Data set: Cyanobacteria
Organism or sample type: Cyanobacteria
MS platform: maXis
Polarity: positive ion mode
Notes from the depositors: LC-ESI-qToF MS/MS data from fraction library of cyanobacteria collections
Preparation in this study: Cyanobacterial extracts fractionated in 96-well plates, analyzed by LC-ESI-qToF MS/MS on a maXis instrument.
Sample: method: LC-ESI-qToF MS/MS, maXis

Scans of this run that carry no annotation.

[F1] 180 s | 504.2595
241.1046 : 100%, 242.1079 : 54%, 269.1333 : 20%, 504.2655 : 19%, 255.1182 : 15%, 486.2459 : 14%, 271.1001 : 13%, 283.0759 : 12%, 281.0289 : 11%, 182.0519 : 10%
265.1121 : 10%, 421.1573 : 10%, 276.1430 : 9%, 224.0573 : 9%, 226.9619 : 9%, 485.1602 : 9%, 204.1089 : 9%, 247.1306 : 9%, 350.6575 : 9%, 125.0030 : 8%
270.0723 : 8%, 272.1759 : 8%

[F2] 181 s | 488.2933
488.2995 : 100%, 255.1201 : 36%, 283.0811 : 12%, 485.2386 : 9%, 269.1338 : 8%, 256.1233 : 6%, 413.0375 : 6%, 413.2670 : 6%, 213.0823 : 5%, 286.9648 : 4%
447.2243 : 4%, 227.0581 : 4%, 278.1210 : 4%, 279.0643 : 4%, 368.1463 : 4%, 241.1113 : 4%, 470.2908 : 4%, 280.0734 : 4%, 160.0477 : 4%, 186.9199 : 4%
272.1466 : 4%, 334.0856 : 4%

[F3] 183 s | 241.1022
241.1050 : 100%, 162.9709 : 17%, 127.0360 : 11%, 209.1133 : 9%, 219.0822 : 7%, 198.9927 : 6%, 203.0556 : 6%, 138.0910 : 6%, 185.1312 : 6%, 199.0180 : 6%
203.0840 : 6%, 200.0750 : 6%, 227.1419 : 6%, 195.1043 : 6%, 181.0036 : 5%, 158.9468 : 5%, 151.0222 : 5%, 162.1186 : 5%, 195.8639 : 5%, 108.0544 : 5%
197.0856 : 5%, 206.9992 : 5%

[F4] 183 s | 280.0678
236.0803 : 100%, 239.0886 : 98%, 143.0332 : 45%, 199.0970 : 40%, 171.0655 : 29%, 200.0991 : 17%, 261.0933 : 16%, 222.0669 : 15%, 198.9901 : 14%, 173.0406 : 11%
187.0586 : 11%, 199.0432 : 11%, 173.0085 : 10%, 278.1255 : 9%, 262.0982 : 9%, 147.0358 : 8%, 215.0545 : 8%, 125.0053 : 7%, 175.1246 : 7%, 178.0573 : 7%
238.0750 : 7%, 209.0123 : 7%

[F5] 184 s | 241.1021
241.1049 : 100%, 180.9812 : 13%, 107.0842 : 13%, 162.9760 : 8%, 190.0956 : 8%, 226.1467 : 7%, 160.9878 : 7%, 184.0359 : 6%, 169.0991 : 6%, 170.0838 : 6%
210.1292 : 6%, 225.0859 : 6%, 137.0568 : 5%, 179.1134 : 5%, 155.0060 : 5%, 204.0661 : 5%, 164.9942 : 5%, 95.9620 : 5%, 167.9288 : 5%, 176.0684 : 5%
239.1582 : 5%, 183.0331 : 5%

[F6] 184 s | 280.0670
239.0894 : 100%, 236.0789 : 65%, 199.0961 : 32%, 171.0629 : 21%, 143.0343 : 21%, 200.0634 : 18%, 172.0611 : 17%, 217.0179 : 16%, 105.9566 : 16%, 134.9796 : 16%
278.0807 : 15%, 141.0885 : 14%, 234.0829 : 14%, 137.1383 : 14%, 226.9977 : 14%, 129.0525 : 13%, 161.0585 : 13%, 252.9888 : 13%, 198.9588 : 13%, 260.9959 : 13%
176.1555 : 12%, 187.0665 : 12%

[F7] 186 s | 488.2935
269.1362 : 100%, 488.2994 : 43%, 241.1050 : 39%, 270.1412 : 26%, 256.1255 : 19%, 255.1164 : 12%, 64.0274 : 11%, 229.1071 : 9%, 380.6940 : 9%, 290.9184 : 9%
283.0770 : 9%, 423.0985 : 9%, 269.2058 : 8%, 228.0992 : 8%, 155.0641 : 8%, 243.1568 : 8%, 242.1246 : 8%, 281.0984 : 8%, 427.0084 : 8%, 429.1494 : 8%
486.2162 : 8%, 375.1349 : 8%

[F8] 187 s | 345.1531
269.1366 : 100%, 270.1405 : 14%, 345.1554 : 13%, 217.1191 : 8%, 265.1031 : 7%, 301.0694 : 6%, 159.1272 : 6%, 311.1310 : 6%, 227.0186 : 6%, 277.1142 : 5%
343.2216 : 5%, 155.0667 : 5%, 259.0704 : 5%, 311.1590 : 5%, 311.0706 : 5%, 238.0822 : 5%, 274.9337 : 5%, 291.1902 : 5%, 193.0193 : 5%, 329.1493 : 5%
230.1355 : 4%, 266.1261 : 4%

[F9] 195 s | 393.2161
391.2098 : 100%, 202.1345 : 69%, 206.1206 : 68%, 391.1039 : 67%, 177.0466 : 61%, 391.1717 : 61%, 219.1355 : 60%, 98.9736 : 58%, 373.2047 : 57%, 197.0404 : 53%
195.1066 : 52%, 312.1565 : 52%, 346.9291 : 52%, 150.0233 : 51%, 354.8540 : 51%, 133.9986 : 50%, 211.0871 : 50%, 247.2106 : 50%, 326.7561 : 50%, 357.1970 : 50%
142.9356 : 49%, 309.1576 : 49%

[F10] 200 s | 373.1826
373.1870 : 100%, 173.0805 : 17%, 174.0851 : 12%, 371.1481 : 11%, 245.1345 : 11%, 129.0555 : 8%, 227.1296 : 6%, 156.0693 : 6%, 139.0511 : 6%, 155.0714 : 5%
320.7337 : 5%, 371.2349 : 5%, 285.9435 : 4%, 349.0450 : 4%, 208.0938 : 4%, 113.0567 : 4%, 228.1326 : 4%, 327.1490 : 4%, 367.8627 : 4%, 339.1963 : 4%
181.9924 : 4%, 199.1551 : 4%

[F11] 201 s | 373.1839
373.1853 : 100%, 371.1476 : 38%, 155.0684 : 31%, 173.0808 : 18%, 129.0532 : 14%, 189.0926 : 11%, 269.1501 : 11%, 223.0689 : 9%, 279.1120 : 8%, 355.1923 : 8%
251.1276 : 8%, 286.1583 : 8%, 328.1640 : 8%, 164.0649 : 7%, 136.0775 : 7%, 246.1261 : 7%, 237.0636 : 7%, 361.4216 : 7%, 306.1314 : 7%, 321.2648 : 7%
353.6815 : 7%, 370.1762 : 7%

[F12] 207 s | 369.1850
369.1875 : 100%, 265.1393 : 10%, 367.1707 : 10%, 367.2093 : 9%, 307.3060 : 6%, 367.2460 : 6%, 310.9456 : 6%, 273.0264 : 6%, 163.1207 : 5%, 261.1500 : 5%
276.9268 : 5%, 343.1735 : 5%, 366.2475 : 5%, 221.0762 : 5%, 249.1512 : 5%, 352.9785 : 5%, 131.0845 : 5%, 328.0885 : 5%, 323.0008 : 4%, 189.0695 : 4%
278.2231 : 4%, 161.0129 : 4%

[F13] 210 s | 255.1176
255.1199 : 100%, 189.1594 : 17%, 179.9658 : 12%, 214.0201 : 12%, 235.1677 : 11%, 158.0719 : 10%, 165.0706 : 9%, 164.1490 : 9%, 218.9360 : 8%, 101.9474 : 8%
237.2597 : 8%, 129.9976 : 8%, 215.1045 : 8%, 223.0956 : 8%, 133.0672 : 8%, 253.1752 : 8%, 155.0021 : 7%, 155.0962 : 7%, 207.1360 : 7%, 205.1161 : 7%
191.0996 : 7%, 135.0534 : 7%

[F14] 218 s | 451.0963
451.0994 : 100%, 449.2599 : 17%, 407.0708 : 9%, 333.1943 : 8%, 394.0020 : 8%, 319.0681 : 7%, 231.1086 : 7%, 410.9805 : 6%, 136.0057 : 6%, 396.0745 : 6%
232.9060 : 6%, 305.0636 : 6%, 373.1723 : 6%, 395.1325 : 6%, 433.2695 : 6%, 237.1098 : 6%, 267.0975 : 6%, 382.2488 : 6%, 440.2020 : 6%, 399.2412 : 6%
421.1443 : 6%, 431.2484 : 6%

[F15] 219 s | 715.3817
369.1887 : 100%, 370.1923 : 27%, 241.1051 : 11%, 251.1230 : 6%, 371.1891 : 6%, 430.5069 : 5%, 309.2240 : 5%, 452.0971 : 5%, 617.8998 : 4%, 181.0916 : 4%
661.9511 : 4%, 281.1018 : 4%, 555.0229 : 4%, 373.1373 : 4%, 377.2463 : 4%, 674.9007 : 4%, 532.9176 : 4%, 159.0117 : 3%, 175.0242 : 3%, 261.1082 : 3%
375.2545 : 3%, 462.1508 : 3%

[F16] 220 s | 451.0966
451.1023 : 100%, 407.0764 : 10%, 408.0692 : 7%, 295.9158 : 7%, 388.8957 : 7%, 377.1460 : 6%, 334.0341 : 6%, 407.1922 : 6%, 236.0294 : 6%, 380.2945 : 6%
406.4267 : 6%, 350.9888 : 5%, 436.2655 : 5%, 222.8612 : 5%, 237.1091 : 5%, 403.2155 : 5%, 134.0656 : 5%, 247.1276 : 5%, 289.0785 : 5%, 365.2646 : 5%
313.1632 : 5%, 417.2210 : 5%

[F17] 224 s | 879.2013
451.0990 : 100%, 452.1042 : 31%, 453.1017 : 13%, 453.1602 : 11%, 454.1029 : 6%, 362.4402 : 5%, 384.9457 : 4%, 288.9226 : 4%, 422.0758 : 4%, 457.1801 : 4%
281.9364 : 4%, 605.1787 : 4%, 584.0179 : 4%, 370.7385 : 4%, 454.1938 : 4%, 520.8903 : 3%, 475.1041 : 3%, 378.9991 : 3%, 447.3325 : 3%, 768.0447 : 3%
572.8093 : 3%, 616.1646 : 3%

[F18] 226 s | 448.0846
407.0771 : 100%, 429.1227 : 64%, 179.9658 : 58%, 259.1758 : 58%, 169.0471 : 56%, 287.1055 : 55%, 180.0966 : 53%, 361.2741 : 51%, 382.0811 : 51%, 135.0765 : 50%
185.1929 : 50%, 233.1124 : 50%, 140.0666 : 49%, 305.1329 : 49%, 405.1633 : 47%, 194.9398 : 45%, 430.1309 : 45%, 293.1627 : 44%, 317.2150 : 44%, 243.0294 : 43%
385.0939 : 42%, 389.8965 : 42%

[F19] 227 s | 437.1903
437.1949 : 100%, 327.8934 : 4%, 261.0081 : 4%, 259.8905 : 3%, 356.1255 : 3%, 349.1673 : 3%, 357.2079 : 3%, 271.2139 : 3%, 388.2711 : 3%, 435.2681 : 3%
267.0841 : 3%, 303.1441 : 3%, 321.1204 : 3%, 406.6625 : 3%, 209.0419 : 3%, 340.2229 : 3%, 306.1346 : 3%, 353.0490 : 3%, 369.1841 : 3%, 435.2198 : 3%
276.8800 : 2%, 360.1928 : 2%

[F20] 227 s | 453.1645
451.0991 : 100%, 453.1662 : 63%, 227.9516 : 11%, 253.0294 : 10%, 400.8486 : 10%, 234.9265 : 10%, 387.2523 : 10%, 430.8779 : 10%, 451.0396 : 10%, 72.9810 : 9%
325.9648 : 9%, 405.2832 : 9%, 415.2957 : 9%, 182.9976 : 9%, 308.9719 : 9%, 370.2593 : 9%, 381.9992 : 9%, 221.0404 : 8%, 257.1293 : 8%, 295.1967 : 8%
332.1702 : 8%, 367.2137 : 8%

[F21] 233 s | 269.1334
269.1360 : 100%, 141.0513 : 14%, 267.1716 : 9%, 159.1176 : 9%, 168.0753 : 9%, 242.0744 : 9%, 202.1086 : 8%, 244.1626 : 8%, 264.1389 : 8%, 210.0586 : 8%
227.1918 : 8%, 141.0171 : 8%, 195.1200 : 8%, 222.0442 : 8%, 214.9174 : 7%, 141.0738 : 7%, 151.0704 : 7%, 228.0355 : 7%, 228.1106 : 7%, 139.0713 : 7%
193.0491 : 7%, 216.0595 : 7%

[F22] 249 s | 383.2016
383.2051 : 100%, 381.2633 : 19%, 241.1044 : 14%, 381.1205 : 14%, 265.1411 : 13%, 381.2300 : 11%, 343.1263 : 11%, 232.9906 : 10%, 206.1260 : 9%, 325.2178 : 9%
207.0728 : 9%, 174.0275 : 9%, 349.0779 : 9%, 271.1057 : 9%, 213.0835 : 8%, 121.1042 : 8%, 365.1268 : 8%, 207.1001 : 8%, 163.0136 : 8%, 339.8081 : 7%
359.0760 : 7%, 206.9182 : 7%

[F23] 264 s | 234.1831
234.1857 : 100%, 105.0317 : 14%, 217.1925 : 14%, 143.8316 : 7%, 105.0593 : 7%, 197.0630 : 7%, 175.1533 : 7%, 164.1008 : 6%, 135.0282 : 6%, 187.1128 : 6%
144.0156 : 6%, 201.0865 : 6%, 169.9853 : 6%, 220.9344 : 6%, 124.9896 : 6%, 153.0217 : 6%, 213.0493 : 5%, 122.0592 : 5%, 177.1633 : 5%, 161.1166 : 5%
189.1189 : 5%, 159.1047 : 5%

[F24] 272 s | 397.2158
397.2197 : 100%, 395.2353 : 11%, 268.1616 : 8%, 254.1543 : 8%, 381.9369 : 8%, 180.0617 : 7%, 361.2364 : 7%, 380.9147 : 7%, 280.9078 : 7%, 296.8880 : 7%
355.2209 : 7%, 268.1941 : 7%, 268.2984 : 7%, 313.2152 : 7%, 269.1352 : 7%, 283.0688 : 7%, 222.1156 : 6%, 225.1689 : 6%, 266.1320 : 6%, 224.1339 : 6%
268.8659 : 6%, 143.0816 : 6%

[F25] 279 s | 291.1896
291.1940 : 100%, 249.1817 : 20%, 160.1325 : 19%, 275.1983 : 18%, 233.1519 : 18%, 289.1321 : 12%, 247.0792 : 8%, 142.1255 : 8%, 157.1027 : 8%, 222.9501 : 8%
257.1935 : 8%, 128.1055 : 8%, 184.0654 : 8%, 105.0795 : 7%, 124.0013 : 7%, 135.1136 : 7%, 249.9433 : 7%, 253.2228 : 7%, 177.1207 : 7%, 140.1067 : 7%
147.1126 : 7%, 161.0987 : 7%

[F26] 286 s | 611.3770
325.1675 : 100%, 229.0758 : 65%, 211.0624 : 63%, 307.1570 : 43%, 343.1791 : 33%, 326.1714 : 22%, 247.0864 : 21%, 383.1740 : 17%, 212.0646 : 12%, 207.0632 : 11%
217.0752 : 11%, 361.1892 : 10%, 181.0526 : 8%, 341.1588 : 7%, 609.3362 : 7%, 592.1400 : 6%, 243.0912 : 6%, 355.1715 : 6%, 227.0532 : 6%, 479.2677 : 6%
230.0770 : 6%, 342.1643 : 6%

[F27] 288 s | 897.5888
611.3832 : 100%, 325.1693 : 90%, 229.0742 : 69%, 307.1587 : 57%, 211.0627 : 52%, 612.3854 : 51%, 247.0853 : 40%, 343.1784 : 39%, 479.2672 : 27%, 383.1747 : 24%
308.1619 : 14%, 480.2716 : 14%, 384.1787 : 11%, 326.1714 : 11%, 199.0631 : 10%, 313.1715 : 10%, 212.0689 : 9%, 217.0786 : 9%, 331.1862 : 8%, 575.3607 : 7%
230.0796 : 7%, 248.0910 : 6%

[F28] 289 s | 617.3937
331.1852 : 100%, 333.2044 : 56%, 332.1898 : 40%, 313.1786 : 35%, 229.0779 : 29%, 207.0986 : 19%, 334.2062 : 19%, 217.0823 : 14%, 145.0213 : 13%, 348.1800 : 13%
159.0396 : 12%, 257.1110 : 12%, 149.0946 : 10%, 250.0949 : 10%, 230.0828 : 9%, 103.9819 : 8%, 156.1393 : 8%, 304.0917 : 8%, 203.1009 : 8%, 140.0669 : 7%
245.1473 : 7%, 261.0701 : 7%

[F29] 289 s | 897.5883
611.3843 : 100%, 325.1702 : 57%, 343.1810 : 55%, 211.0642 : 52%, 229.0770 : 44%, 479.2668 : 42%, 307.1592 : 41%, 612.3863 : 29%, 383.1720 : 25%, 326.1716 : 23%
615.3655 : 19%, 247.0833 : 19%, 331.1804 : 11%, 308.1620 : 10%, 230.0774 : 10%, 243.0871 : 9%, 248.1004 : 9%, 227.0627 : 9%, 257.0684 : 9%, 325.1113 : 9%
480.2719 : 8%, 199.0608 : 8%

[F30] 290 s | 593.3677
309.2036 : 100%, 207.0984 : 38%, 310.2062 : 22%, 208.1043 : 8%, 149.0929 : 7%, 247.0935 : 6%, 325.1689 : 6%, 343.1793 : 5%, 307.1581 : 4%, 479.2673 : 4%
211.0661 : 4%, 309.1606 : 4%, 291.1914 : 3%, 307.1947 : 3%, 155.1079 : 3%, 463.2706 : 3%, 230.0873 : 3%, 181.0558 : 2%, 223.8575 : 2%, 195.0923 : 2%
95.0848 : 2%, 111.0808 : 2%
